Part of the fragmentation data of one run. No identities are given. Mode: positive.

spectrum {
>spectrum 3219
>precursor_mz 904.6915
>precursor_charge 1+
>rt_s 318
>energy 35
#Mass rel_int
133.085 99.3
136.873 49.4
166.162 60.7
171.124 61.2
257.993 60.6
280.088 88.9
284.133 72.9
438.854 62.8
483.086 72.8
501.909 71.1
827.578 82.6
888.674 100.0
}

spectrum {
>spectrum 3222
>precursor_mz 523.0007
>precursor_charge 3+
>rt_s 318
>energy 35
#Mass rel_int
133.085 47.7
151.500 6.7
153.190 6.5
154.005 7.2
168.137 7.8
173.454 13.8
173.463 100.0
177.111 19.4
184.820 8.3
199.124 9.8
210.281 9.3
213.527 7.7
214.741 9.1
215.931 8.1
243.151 10.8
294.561 10.0
354.923 10.9
378.104 12.3
525.159 9.5
646.984 10.3
663.259 10.5
755.691 10.8
958.180 9.9
980.443 9.4
998.600 10.2
1053.452 10.7
1092.161 9.9
1160.934 11.9
1358.150 10.3
}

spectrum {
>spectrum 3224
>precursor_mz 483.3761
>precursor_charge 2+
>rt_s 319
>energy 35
#Mass rel_int
108.242 5.3
112.900 5.5
124.176 6.4
133.085 19.7
135.095 8.8
151.274 6.6
158.093 7.4
163.286 7.0
173.461 100.0
177.112 14.5
221.138 8.6
283.175 26.3
284.178 9.1
312.361 8.4
340.208 15.1
405.309 9.1
551.624 8.9
869.083 11.1
}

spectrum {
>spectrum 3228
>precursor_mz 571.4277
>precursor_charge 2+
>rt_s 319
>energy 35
#Mass rel_int
107.986 5.5
114.937 5.2
117.091 6.1
120.996 5.1
128.337 5.1
129.799 6.9
133.085 65.3
138.231 6.7
143.640 6.5
148.701 6.3
158.676 7.9
173.460 100.0
173.721 6.9
177.112 26.8
183.047 7.7
221.138 14.2
238.393 7.6
264.936 7.8
266.153 8.2
339.453 7.8
397.799 9.0
428.763 20.6
707.621 9.2
900.557 9.3
}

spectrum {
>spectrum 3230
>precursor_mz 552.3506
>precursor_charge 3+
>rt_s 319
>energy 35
#Mass rel_int
138.295 8.5
158.499 9.7
173.455 25.7
173.464 100.0
173.804 10.2
177.112 29.4
199.270 11.0
221.138 17.9
238.983 11.2
243.151 13.7
335.879 11.8
378.883 11.9
528.122 14.8
535.457 60.6
570.483 13.0
}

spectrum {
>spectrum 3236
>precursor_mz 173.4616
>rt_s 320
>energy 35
#Mass rel_int
54.354 10.9
56.953 10.8
59.906 11.7
62.176 10.5
68.625 11.7
72.432 11.2
117.770 11.3
128.643 11.7
173.465 100.0
}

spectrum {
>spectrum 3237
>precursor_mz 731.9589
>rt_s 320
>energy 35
#Mass rel_int
87.044 32.1
89.060 100.0
109.962 12.5
133.086 66.1
177.112 20.7
204.768 13.0
233.770 14.3
242.278 12.9
292.718 12.9
327.749 12.7
446.769 14.6
477.344 13.6
481.357 15.4
484.921 13.0
585.057 14.1
654.713 11.4
}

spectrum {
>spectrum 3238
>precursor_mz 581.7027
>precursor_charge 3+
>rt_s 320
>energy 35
#Mass rel_int
147.337 57.9
147.345 52.7
147.354 69.8
147.363 81.3
147.372 39.6
147.381 49.2
173.461 77.6
177.111 85.4
177.135 37.4
188.048 36.8
194.766 37.2
198.709 39.5
199.125 49.4
221.139 53.4
222.201 41.7
227.863 41.5
262.177 38.5
282.278 61.0
320.282 40.9
473.913 43.5
537.535 100.0
814.692 59.5
1102.233 49.5
1130.214 47.2
1441.885 60.1
}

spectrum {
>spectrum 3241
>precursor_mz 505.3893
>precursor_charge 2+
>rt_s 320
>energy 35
#Mass rel_int
102.067 10.7
103.397 7.7
104.645 8.1
108.597 8.5
109.709 7.9
117.057 10.4
117.090 10.3
124.481 8.7
128.870 9.1
128.877 11.8
129.868 9.6
133.085 100.0
136.418 10.5
148.414 11.5
159.013 11.1
171.821 11.0
173.455 43.6
173.466 61.9
173.486 10.7
173.522 11.2
174.327 13.5
177.112 56.6
221.138 37.6
235.100 13.6
304.527 13.3
362.222 49.4
362.722 16.7
498.167 14.8
503.307 17.4
547.331 16.2
621.620 18.0
}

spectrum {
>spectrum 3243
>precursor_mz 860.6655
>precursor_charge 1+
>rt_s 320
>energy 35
#Mass rel_int
93.101 40.9
94.081 41.8
139.143 74.3
140.897 70.4
192.149 72.3
276.190 93.2
280.843 84.6
562.101 100.0
716.134 93.4
}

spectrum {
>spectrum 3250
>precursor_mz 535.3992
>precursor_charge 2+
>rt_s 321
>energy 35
#Mass rel_int
111.422 14.6
113.792 17.9
122.224 15.1
133.085 100.0
147.346 24.9
147.355 36.9
147.365 38.0
147.375 30.0
147.385 22.2
149.738 16.1
150.414 21.3
153.910 17.4
173.457 19.0
173.464 28.0
177.111 34.3
180.429 20.3
192.995 21.5
199.125 28.8
204.703 20.6
215.872 23.6
226.641 22.9
230.154 26.3
253.748 22.5
373.527 28.1
471.794 60.0
489.805 35.5
490.435 23.4
568.609 22.5
613.478 21.2
642.492 24.7
652.711 28.8
751.965 25.8
}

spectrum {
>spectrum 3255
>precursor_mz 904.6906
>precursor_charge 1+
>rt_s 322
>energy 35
#Mass rel_int
97.969 37.5
105.979 38.9
112.930 44.6
133.085 100.0
135.893 54.6
173.800 61.4
417.230 72.8
433.179 65.9
591.576 72.2
737.970 72.9
779.212 67.4
}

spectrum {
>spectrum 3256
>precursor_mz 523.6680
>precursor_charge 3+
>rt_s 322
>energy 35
#Mass rel_int
133.085 100.0
147.335 20.7
147.344 28.3
147.353 31.1
147.362 37.0
147.373 22.0
147.381 14.6
152.568 14.1
159.881 16.6
167.726 14.7
168.234 16.2
173.462 50.1
177.111 21.7
216.491 16.6
221.138 50.5
221.640 30.1
245.334 18.0
275.595 19.1
327.285 20.7
360.751 22.4
396.672 20.3
480.010 21.6
644.097 20.3
1138.594 23.3
}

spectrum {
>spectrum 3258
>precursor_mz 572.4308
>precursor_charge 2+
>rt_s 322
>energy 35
#Mass rel_int
107.459 8.2
117.091 13.2
120.178 9.5
125.466 10.6
130.017 12.0
131.461 14.2
133.085 80.3
134.152 10.2
134.235 9.4
137.283 9.6
138.618 10.4
171.756 12.3
173.457 100.0
173.467 46.8
177.112 49.9
192.579 12.3
199.124 13.3
212.492 12.5
221.138 17.5
221.639 16.5
243.317 12.3
288.803 12.7
298.154 14.6
318.801 13.8
328.434 13.9
367.163 13.2
403.463 13.8
697.438 17.0
724.439 15.1
1047.254 16.4
}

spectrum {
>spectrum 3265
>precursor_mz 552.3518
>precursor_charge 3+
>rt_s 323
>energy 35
#Mass rel_int
140.776 13.8
146.524 14.5
153.903 15.6
161.621 15.4
173.456 74.4
173.466 65.7
177.112 61.7
192.879 15.6
203.690 14.9
204.982 14.9
221.138 22.3
245.036 15.7
272.750 18.7
276.348 20.2
279.000 16.1
339.551 20.5
419.409 15.6
471.033 19.9
487.298 21.9
535.456 100.0
776.254 20.8
1321.790 19.9
1505.706 19.6
}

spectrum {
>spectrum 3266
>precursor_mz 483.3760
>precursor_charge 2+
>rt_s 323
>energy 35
#Mass rel_int
106.556 8.8
113.370 8.3
133.085 45.8
139.161 12.4
139.540 10.2
139.773 9.5
153.821 12.5
167.246 13.0
173.455 44.5
173.465 100.0
177.111 29.3
198.076 15.0
210.380 11.5
217.078 13.4
221.138 13.4
230.526 13.8
234.651 13.1
283.175 19.0
340.209 26.8
368.727 15.1
376.586 13.7
528.796 15.6
741.328 15.5
826.782 16.3
}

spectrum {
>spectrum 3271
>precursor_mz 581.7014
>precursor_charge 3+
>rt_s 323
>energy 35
#Mass rel_int
142.828 23.6
148.071 30.8
153.906 29.9
159.901 35.6
162.128 26.0
171.501 31.5
173.460 63.3
177.112 89.7
213.298 27.8
221.138 60.0
231.350 35.1
234.687 31.2
265.164 31.5
282.279 64.2
290.637 34.4
360.139 36.1
430.770 33.1
537.536 100.0
574.499 31.6
594.376 36.8
1015.188 36.3
1217.537 39.1
1566.136 46.8
1590.459 42.8
1597.791 40.8
}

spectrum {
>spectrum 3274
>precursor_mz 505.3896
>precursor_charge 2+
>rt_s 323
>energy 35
#Mass rel_int
100.793 7.5
102.693 8.3
104.956 7.6
108.473 8.6
110.652 9.0
113.554 8.5
117.091 10.7
125.388 11.9
126.494 9.3
131.070 15.6
133.085 100.0
141.425 10.6
149.704 10.4
151.991 10.2
172.321 12.3
173.461 38.1
177.112 78.3
204.421 11.9
205.109 14.8
221.138 25.0
230.627 13.9
243.152 20.1
260.833 12.0
362.221 28.0
362.723 21.7
503.308 18.3
547.331 25.5
}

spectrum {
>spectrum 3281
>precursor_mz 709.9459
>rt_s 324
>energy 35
#Mass rel_int
87.044 33.2
89.060 100.0
102.051 10.0
133.086 71.7
177.113 39.7
221.139 20.4
221.226 12.4
440.209 12.5
496.272 15.7
552.334 11.6
608.398 14.8
664.461 34.0
}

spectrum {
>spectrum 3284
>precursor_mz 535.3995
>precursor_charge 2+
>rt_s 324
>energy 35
#Mass rel_int
104.248 22.4
105.867 21.3
109.273 24.2
112.142 22.4
113.927 22.3
115.036 27.6
132.272 26.7
133.086 100.0
133.498 26.6
140.714 28.5
147.336 28.1
147.345 39.4
147.355 68.0
147.365 57.3
147.374 32.9
159.019 29.2
173.463 70.0
176.417 32.3
177.112 41.3
235.701 36.4
246.261 37.5
343.845 42.1
396.490 46.8
408.789 40.4
443.199 39.6
446.394 42.2
512.312 37.7
923.447 42.4
999.895 41.3
}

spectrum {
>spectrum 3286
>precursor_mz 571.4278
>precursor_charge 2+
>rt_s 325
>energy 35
#Mass rel_int
116.430 8.2
117.090 10.7
118.803 8.8
131.912 9.1
133.085 100.0
134.088 13.5
155.099 13.6
173.455 37.1
173.464 81.4
177.112 41.0
178.114 14.3
187.743 13.5
221.138 17.4
235.815 13.3
341.342 15.4
371.229 17.6
563.416 14.8
603.265 14.2
680.412 14.6
696.440 18.7
949.716 30.3
954.407 14.1
1030.161 14.0
1068.101 13.2
1088.805 14.9
}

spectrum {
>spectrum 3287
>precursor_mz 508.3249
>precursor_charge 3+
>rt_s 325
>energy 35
#Mass rel_int
133.085 50.5
137.113 7.8
141.369 8.6
141.674 8.1
156.764 9.3
171.796 10.7
173.459 100.0
173.467 16.7
173.473 15.6
177.111 17.1
179.368 10.0
185.304 10.0
221.137 37.2
239.149 11.8
324.081 11.3
386.182 11.2
395.964 11.4
467.023 13.2
491.429 75.3
527.892 12.6
588.139 10.8
662.634 12.5
}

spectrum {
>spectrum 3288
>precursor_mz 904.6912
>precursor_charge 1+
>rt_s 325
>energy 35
#Mass rel_int
93.892 47.6
95.963 41.8
99.916 35.6
125.845 54.2
131.133 57.3
133.085 99.1
141.150 69.2
141.815 65.6
179.928 60.4
184.068 59.6
247.272 62.1
283.088 68.6
306.045 73.4
308.770 67.7
373.149 79.1
472.058 89.6
473.256 71.8
598.560 76.4
705.451 79.6
788.623 81.0
888.663 100.0
}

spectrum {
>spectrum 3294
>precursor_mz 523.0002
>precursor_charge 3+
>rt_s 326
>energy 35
#Mass rel_int
133.085 56.2
134.936 9.7
139.894 9.0
158.378 9.7
161.731 9.7
163.083 10.0
173.462 100.0
177.112 32.4
196.821 12.7
216.028 11.4
221.138 26.7
230.824 11.0
326.853 12.1
425.139 13.4
598.558 11.7
822.609 11.4
823.307 11.5
1130.010 15.1
1177.680 13.2
}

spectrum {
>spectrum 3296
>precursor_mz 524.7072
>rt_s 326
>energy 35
#Mass rel_int
85.101 23.1
85.704 15.0
89.059 100.0
133.086 54.3
147.335 14.0
147.345 20.6
147.353 35.9
147.364 35.1
147.373 18.7
173.461 39.5
320.512 17.2
363.479 21.3
}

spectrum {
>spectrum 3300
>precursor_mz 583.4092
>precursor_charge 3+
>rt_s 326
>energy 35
#Mass rel_int
143.124 6.2
147.215 7.0
147.879 6.5
173.460 100.0
182.947 6.4
221.138 10.0
232.089 9.8
538.538 16.0
586.192 8.7
590.388 11.1
611.352 9.3
742.152 10.7
1129.261 9.8
1355.039 9.6
}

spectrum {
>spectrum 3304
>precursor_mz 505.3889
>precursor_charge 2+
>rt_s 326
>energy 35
#Mass rel_int
99.721 5.7
131.777 7.3
133.085 100.0
146.522 7.8
158.234 8.3
161.236 7.8
172.780 8.4
173.457 65.0
173.467 37.6
173.747 8.2
177.111 33.7
221.024 8.8
221.138 21.2
362.222 29.5
409.082 10.6
455.747 10.9
459.277 10.0
491.822 11.5
503.308 14.7
547.329 16.7
635.387 11.7
867.848 10.3
}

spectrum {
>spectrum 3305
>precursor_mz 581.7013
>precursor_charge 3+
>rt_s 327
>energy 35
#Mass rel_int
157.056 6.8
173.460 100.0
173.468 17.0
177.112 28.2
182.456 8.8
203.136 7.6
221.137 17.7
237.499 8.4
264.393 8.6
282.279 24.6
537.535 19.4
614.024 10.4
685.550 9.7
704.560 8.9
1330.354 10.7
1532.041 10.1
}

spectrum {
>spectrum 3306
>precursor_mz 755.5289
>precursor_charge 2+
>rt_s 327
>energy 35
#Mass rel_int
128.883 11.5
133.085 59.7
143.759 12.4
144.528 11.9
147.431 12.2
150.741 14.6
157.150 11.5
173.455 47.8
173.465 100.0
177.111 40.1
178.423 14.9
238.372 18.2
279.765 16.3
314.312 14.7
362.799 15.5
615.464 17.1
}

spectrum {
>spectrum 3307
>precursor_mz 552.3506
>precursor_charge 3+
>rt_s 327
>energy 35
#Mass rel_int
173.455 40.3
173.465 100.0
174.832 10.8
177.112 25.4
177.587 9.2
191.484 10.4
199.125 25.2
244.417 8.9
342.128 10.0
343.314 9.4
353.831 9.2
416.273 9.3
535.456 54.2
543.208 11.7
569.846 10.1
643.920 12.6
921.294 11.2
997.919 13.8
1474.930 17.0
}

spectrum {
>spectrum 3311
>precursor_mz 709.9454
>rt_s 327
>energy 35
#Mass rel_int
87.044 33.5
89.060 100.0
92.017 12.4
133.086 82.4
162.140 12.2
177.113 30.6
179.923 10.7
213.203 12.0
221.139 18.4
245.035 10.7
273.186 10.7
283.177 11.5
370.330 11.8
496.272 27.8
520.722 11.1
566.815 12.8
608.397 13.9
613.941 11.9
664.460 33.8
}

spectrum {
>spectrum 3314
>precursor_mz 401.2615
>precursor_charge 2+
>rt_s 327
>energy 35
#Mass rel_int
89.059 67.8
91.395 32.7
92.786 22.4
103.265 30.1
112.770 34.3
114.010 32.7
120.370 32.9
126.515 35.1
132.956 40.2
147.340 78.7
147.350 87.8
147.360 100.0
147.368 64.1
147.379 54.4
147.388 55.7
168.541 42.8
170.847 45.3
173.463 81.0
177.112 88.4
184.375 59.6
196.404 47.5
205.457 53.4
250.297 52.3
280.765 51.5
291.429 59.6
324.919 46.0
418.475 50.8
458.163 55.6
492.230 50.8
551.485 55.2
755.439 59.4
}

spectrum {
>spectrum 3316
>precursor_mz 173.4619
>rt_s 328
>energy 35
#Mass rel_int
54.302 12.3
54.653 9.7
57.746 9.3
66.191 10.3
69.162 11.8
171.454 9.8
173.458 100.0
}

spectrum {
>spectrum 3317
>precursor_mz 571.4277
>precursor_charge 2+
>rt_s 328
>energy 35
#Mass rel_int
111.658 12.0
117.090 17.4
119.381 10.9
129.329 10.6
133.085 87.9
134.088 17.7
136.138 10.8
150.690 12.9
173.457 100.0
173.466 54.8
177.112 42.1
178.115 14.7
183.732 14.2
199.124 23.9
221.137 23.1
256.236 15.4
298.896 16.8
307.250 14.3
341.340 18.4
353.217 20.8
431.485 18.4
480.463 18.3
530.542 16.8
544.330 17.7
563.416 18.9
591.355 25.4
861.662 18.0
929.364 19.3
1000.179 16.2
}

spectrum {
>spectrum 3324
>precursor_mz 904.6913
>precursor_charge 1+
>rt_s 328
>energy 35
#Mass rel_int
98.889 52.4
110.876 54.2
111.138 55.3
115.025 41.8
133.086 84.3
180.062 73.0
200.022 70.9
225.785 83.7
243.893 79.8
254.756 82.0
278.867 76.1
303.293 76.9
647.406 100.0
886.717 89.0
}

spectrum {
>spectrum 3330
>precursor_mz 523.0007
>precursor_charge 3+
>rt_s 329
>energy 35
#Mass rel_int
133.085 100.0
149.301 13.6
152.746 14.5
166.540 15.7
173.457 97.1
173.467 57.6
177.112 54.1
177.790 15.3
179.084 17.5
195.294 15.4
221.138 28.7
254.853 16.9
347.539 17.7
397.501 18.8
800.546 21.0
945.395 19.9
945.774 19.4
1128.446 18.9
1244.064 23.1
}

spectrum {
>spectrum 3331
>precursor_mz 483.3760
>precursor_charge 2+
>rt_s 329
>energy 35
#Mass rel_int
96.230 8.3
102.738 7.1
116.306 8.4
119.474 10.1
121.220 9.3
124.013 8.6
124.786 10.2
129.515 9.3
132.446 8.7
133.085 50.7
144.003 9.5
168.225 12.3
173.458 100.0
177.112 13.8
181.777 12.4
191.822 12.6
226.153 12.1
283.174 12.4
293.295 15.5
314.284 12.4
329.491 13.0
330.974 12.6
481.442 12.0
547.330 14.4
557.416 12.9
684.769 17.5
779.781 14.7
924.157 15.1
}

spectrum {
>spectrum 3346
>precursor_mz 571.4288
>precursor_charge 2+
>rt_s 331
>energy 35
#Mass rel_int
110.070 10.1
115.836 8.6
117.091 10.6
126.470 9.8
127.633 8.6
133.085 100.0
134.089 24.4
137.657 11.4
173.458 55.5
177.112 56.3
196.819 13.1
198.689 12.7
205.771 14.6
221.137 28.1
428.764 21.7
437.276 18.3
515.148 15.6
563.417 20.2
689.014 16.0
825.203 14.2
866.435 14.2
972.144 17.3
}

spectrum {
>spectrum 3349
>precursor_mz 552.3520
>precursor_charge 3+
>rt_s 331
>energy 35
#Mass rel_int
140.484 16.4
173.460 40.9
177.112 69.8
199.125 27.0
221.138 44.7
243.150 31.2
265.163 19.4
273.568 18.6
310.098 21.9
343.323 18.3
353.272 20.5
535.457 100.0
594.428 20.5
1103.412 23.8
}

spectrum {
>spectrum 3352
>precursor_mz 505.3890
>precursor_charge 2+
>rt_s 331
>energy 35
#Mass rel_int
106.468 9.3
112.249 11.0
114.873 9.8
115.300 11.4
117.091 13.4
122.730 10.7
133.085 100.0
134.942 13.0
138.435 10.3
167.724 12.5
173.459 36.4
173.466 13.8
177.111 42.8
201.904 14.6
217.189 14.8
221.138 40.6
221.638 16.3
226.185 13.5
249.676 18.0
304.648 14.5
362.222 45.0
459.281 16.3
547.329 18.6
591.357 24.5
}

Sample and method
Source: Homo sapiens
Mass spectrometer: Obitrap ID-X Tribrid
Study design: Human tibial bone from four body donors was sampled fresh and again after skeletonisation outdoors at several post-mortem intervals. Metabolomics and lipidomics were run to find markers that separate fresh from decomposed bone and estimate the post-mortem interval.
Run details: clinical group: deceased body donor; time: 219 days post-mortem; decomposition stage: Skeletonised; method: HILIC, positive ESI, metabolomics; material: tibial bone
Study: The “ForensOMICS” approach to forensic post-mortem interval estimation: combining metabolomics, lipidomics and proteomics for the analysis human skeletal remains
